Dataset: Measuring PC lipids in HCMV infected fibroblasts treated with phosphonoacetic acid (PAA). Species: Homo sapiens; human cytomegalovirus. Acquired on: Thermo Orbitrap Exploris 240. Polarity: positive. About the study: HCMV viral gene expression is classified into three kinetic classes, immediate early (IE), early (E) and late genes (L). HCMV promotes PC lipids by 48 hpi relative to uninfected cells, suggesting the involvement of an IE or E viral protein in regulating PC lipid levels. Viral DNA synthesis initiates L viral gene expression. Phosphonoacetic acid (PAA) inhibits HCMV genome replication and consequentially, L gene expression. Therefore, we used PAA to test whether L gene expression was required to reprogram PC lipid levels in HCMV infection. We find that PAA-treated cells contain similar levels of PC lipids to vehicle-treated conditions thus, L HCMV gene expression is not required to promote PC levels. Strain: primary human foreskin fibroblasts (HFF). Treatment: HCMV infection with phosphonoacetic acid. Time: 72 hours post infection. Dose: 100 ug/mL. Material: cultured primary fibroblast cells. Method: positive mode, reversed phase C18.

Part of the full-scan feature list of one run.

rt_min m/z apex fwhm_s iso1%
14.83 1047.005 1.5e5 8 85
14.83 575.175 9.5e4 10 -
14.83 431.238 9.5e4 8 -
14.83 1131.098 8.5e4 7 -
14.83 311.294 7.1e4 12 -
14.83 208.206 6.9e4 9 -
14.84 660.614 1.4e5 46 -
14.84 238.167 6.9e4 11 -
14.86 852.853 1.1e5 4 -
14.86 626.282 1.1e5 53 -
14.86 249.185 8.2e4 5 -
14.86 236.173 6.6e4 5 -
14.86 313.143 6.1e4 11 -
14.88 878.869 2.3e5 6 89
14.88 1073.021 2.0e5 6 71
14.88 841.777 1.9e5 5 -
14.88 892.884 1.8e5 4 -
14.88 907.903 1.4e5 6 -
14.88 517.446 1.3e5 27 -
14.88 724.534 1.0e5 39 -
14.88 1115.068 9.7e4 4 -
14.88 547.418 8.9e4 40 -
14.88 612.183 8.3e4 25 -
14.89 369.352 5.8e5 7 33
14.89 836.822 5.5e5 6 76
14.89 920.915 2.5e5 5 72
14.89 906.900 1.4e5 6 -
14.89 1158.118 1.3e5 6 -
14.89 277.180 1.1e5 46 -
14.89 1157.113 1.0e5 5 -
14.89 300.072 8.3e4 13 -
14.89 467.494 7.4e4 18 -
14.91 497.382 7.1e4 35 -
14.92 578.441 9.1e4 32 -
14.92 422.326 8.2e4 23 -
14.92 496.420 8.1e4 22 -
14.94 1099.036 1.3e5 8 84
14.94 862.837 1.1e5 5 87
14.96 473.439 7.0e4 8 -
14.96 705.421 6.6e4 9 -
14.97 258.270 7.5e4 15 -
14.99 512.415 9.1e4 33 -
14.99 908.258 7.2e4 8 -
15.00 700.253 1.0e5 28 -
15.00 1574.430 1.0e5 4 -
15.00 227.206 7.1e4 13 -
15.00 540.446 6.8e4 12 -
15.00 530.420 6.2e4 13 -
15.04 556.255 7.0e4 7 -
15.05 544.138 8.1e4 85 -
15.05 249.185 6.0e4 7 -
15.07 230.211 8.6e4 10 -
15.08 431.238 9.4e4 10 -
15.08 207.186 8.4e4 16 -
15.08 482.020 6.3e4 9 -
15.12 778.589 1.1e5 17 -
15.12 724.534 8.2e4 6 -
15.12 596.609 8.2e4 48 -
15.13 1331.250 3.4e5 5 80
15.13 262.152 8.2e4 6 -
15.13 642.567 6.7e4 9 -
15.13 661.617 6.7e4 9 -
15.15 221.117 8.4e4 24 -
15.16 614.483 6.6e4 45 -
15.18 446.888 1.8e5 68 -
15.18 707.491 8.2e4 13 -
15.20 258.180 1.3e5 14 -
15.20 1101.053 8.9e4 5 -
15.20 762.219 7.7e4 23 -
15.21 540.446 6.1e4 11 -
15.23 562.282 7.1e4 20 -
15.23 561.159 6.6e4 32 -
15.23 821.191 6.2e4 9 -
15.23 574.446 6.1e4 18 -
15.25 864.853 2.1e5 5 -
15.25 318.244 9.3e4 43 -
15.25 355.070 7.7e4 26 -
15.25 236.173 7.7e4 41 -
15.25 907.903 7.0e4 4 -
15.25 838.838 6.4e4 14 -
15.26 369.352 2.2e5 6 -
15.26 419.316 1.1e5 29 -
15.26 306.290 8.4e4 39 -
15.26 804.604 7.5e4 13 -
15.28 805.550 1.9e5 55 -
15.29 591.436 1.0e5 21 -
15.29 562.447 9.8e4 35 -
15.29 438.379 9.5e4 10 -
15.29 561.434 8.7e4 8 -
15.29 536.165 7.1e4 34 -
15.29 237.196 6.8e4 15 -
15.29 560.467 6.0e4 6 -
15.31 324.247 9.2e4 100 -
15.31 485.467 6.9e4 30 -
15.31 304.229 6.4e4 10 -
15.33 614.483 1.1e5 13 -
15.33 207.185 7.1e4 7 -
15.33 437.345 6.9e4 11 -
15.36 564.426 9.6e4 26 -
15.36 556.441 7.6e4 9 -
15.36 230.211 7.3e4 13 -
15.39 394.347 1.0e5 6 -
15.39 589.190 7.2e4 10 -
15.41 520.436 6.7e4 10 -
15.44 705.421 7.7e4 17 -
15.44 210.185 7.4e4 30 -
15.47 578.441 9.9e4 57 -
15.47 611.185 9.9e4 45 -
15.47 300.072 9.1e4 18 -
15.47 467.494 8.3e4 32 -
15.49 217.107 9.4e4 14 -
15.50 862.647 9.3e4 21 -
15.52 238.167 6.4e4 6 -
15.53 1399.313 1.2e5 6 107
15.53 544.138 1.0e5 12 -
15.53 687.202 8.8e4 30 -
15.53 497.381 6.8e4 14 -
15.55 726.502 1.3e5 36 -
15.55 718.837 7.0e4 16 -
15.55 550.410 6.2e4 9 -
15.57 610.624 6.5e4 23 -
15.58 453.478 8.5e4 131 -
15.60 872.651 1.0e5 92 -
15.60 570.457 1.0e5 31 -
15.60 444.404 9.9e4 20 -
15.60 530.420 9.3e4 66 -
15.60 498.244 8.4e4 46 -
15.60 540.447 6.5e4 25 -
15.60 651.866 6.4e4 8 -
15.60 909.258 6.3e4 7 -
15.62 468.005 9.0e4 51 -
15.63 582.862 9.5e4 12 -
15.65 338.284 1.5e5 31 -
15.65 562.446 1.4e5 6 -
15.65 211.194 1.1e5 19 -
15.65 545.439 8.4e4 24 -
15.65 238.167 6.9e4 13 -
15.66 838.838 6.7e4 25 -
15.66 762.218 6.6e4 14 -
15.66 311.294 6.0e4 8 -
15.68 558.451 1.1e5 36 -
15.70 430.389 1.6e5 18 -
15.70 496.036 7.4e4 7 -
15.70 536.165 7.4e4 13 -
15.70 451.375 6.5e4 6 -
15.70 800.594 6.0e4 11 -
15.71 526.172 6.6e4 12 -
15.73 906.259 9.5e4 48 -
15.73 230.211 8.0e4 63 -
15.73 564.426 6.9e4 30 -
15.73 394.223 6.5e4 7 -
15.73 224.087 6.5e4 19 -
15.74 251.164 8.4e4 76 -
15.74 550.410 6.4e4 5 -
15.74 237.196 6.2e4 27 -
15.76 531.462 8.8e4 31 -
15.76 738.549 8.5e4 86 -
15.76 712.486 6.2e4 8 -
15.78 624.846 8.4e4 17 -
15.78 705.420 8.2e4 17 -
15.78 574.447 8.0e4 8 -
15.78 236.173 7.5e4 29 -
15.78 217.107 6.9e4 15 -
15.78 438.379 6.8e4 27 -
15.78 548.266 6.1e4 8 -
15.79 707.491 1.1e5 22 -
15.79 240.232 9.9e4 67 -
15.79 520.436 7.0e4 16 -
15.79 399.178 6.7e4 8 -
15.81 510.052 1.3e5 36 -
15.81 687.201 8.5e4 15 -
15.81 300.072 8.0e4 76 -
15.81 220.206 7.4e4 6 -
15.81 908.257 6.6e4 6 -
15.82 819.517 2.9e5 76 -
15.82 821.522 6.3e4 8 -
15.84 685.436 8.7e4 56 -
15.84 306.290 7.4e4 43 -
15.86 439.462 1.3e5 32 -
15.86 561.159 7.2e4 11 -
15.87 488.872 9.3e4 51 -
15.87 213.204 8.0e4 52 -
15.87 574.446 7.6e4 20 -
15.89 422.326 8.7e4 81 -
15.89 691.405 8.0e4 11 -
15.92 612.182 8.2e4 34 -
15.92 384.347 6.3e4 10 -
15.94 626.282 9.9e4 25 -
15.94 596.609 8.7e4 20 -
15.94 547.143 8.3e4 13 -
15.94 497.381 7.3e4 10 -
15.95 700.254 1.0e5 12 -
15.95 625.237 7.4e4 15 -
15.95 482.020 7.0e4 9 -
15.97 467.493 1.2e5 65 -
15.97 719.436 9.4e4 74 -
15.98 467.382 1.1e5 32 -
15.98 207.186 9.6e4 31 -
15.98 536.165 9.1e4 11 -
16.00 778.590 9.6e4 39 -
